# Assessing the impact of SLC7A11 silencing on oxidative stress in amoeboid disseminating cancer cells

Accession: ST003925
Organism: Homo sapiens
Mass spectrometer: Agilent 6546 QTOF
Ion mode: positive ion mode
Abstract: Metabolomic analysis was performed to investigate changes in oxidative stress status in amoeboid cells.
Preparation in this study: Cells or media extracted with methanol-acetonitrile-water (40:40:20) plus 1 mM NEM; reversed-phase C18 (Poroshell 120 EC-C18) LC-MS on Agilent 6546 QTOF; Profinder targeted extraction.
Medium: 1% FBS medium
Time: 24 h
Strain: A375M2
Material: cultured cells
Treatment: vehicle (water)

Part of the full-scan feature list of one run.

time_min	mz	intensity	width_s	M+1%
9.69	181.096	5.7e5	5	11
9.69	229.099	3.8e5	6	12
9.69	275.104	2.2e5	6	16
9.69	1137.341	1.5e5	8	54
9.69	1115.359	1.3e5	7	54
9.69	362.239	1.2e5	6	23
9.69	370.105	7.1e4	12	18
9.69	272.184	6.7e4	5	18
9.69	158.026	6.3e4	11	-
9.69	559.235	5.7e4	11	-
9.69	455.157	5.7e4	11	20
9.69	267.078	5.4e4	12	19
9.69	133.031	4.4e4	5	-
9.69	611.482	4.2e4	5	35
9.71	558.184	4.9e6	12	27
9.71	483.152	1.9e5	11	26
9.71	521.254	1.9e5	6	26
9.71	304.094	1.7e5	12	19
9.71	201.068	1.5e5	11	11
9.71	772.093	7.5e4	14	31
9.71	287.068	5.9e4	11	14
9.71	289.174	4.9e4	8	16
9.72	209.091	4.0e4	12	15
9.74	580.166	2.4e6	9	25
9.74	596.135	1.5e5	11	29
9.74	311.156	6.5e4	9	15
9.74	474.193	4.2e4	5	29
9.74	602.147	4.0e4	14	33
9.76	298.569	7.7e4	13	30
9.77	699.402	9.9e4	7	42
9.79	743.428	4.4e4	7	41
9.81	481.259	6.8e5	5	21
9.81	476.304	1.7e5	5	23
9.82	174.184	5.3e4	5	11
9.87	560.325	4.2e4	5	26
9.89	565.280	3.4e5	6	26
9.92	212.088	3.5e5	5	11
9.97	300.215	8.9e4	4	18
9.99	525.285	6.9e5	5	24
9.99	520.330	1.4e5	5	26
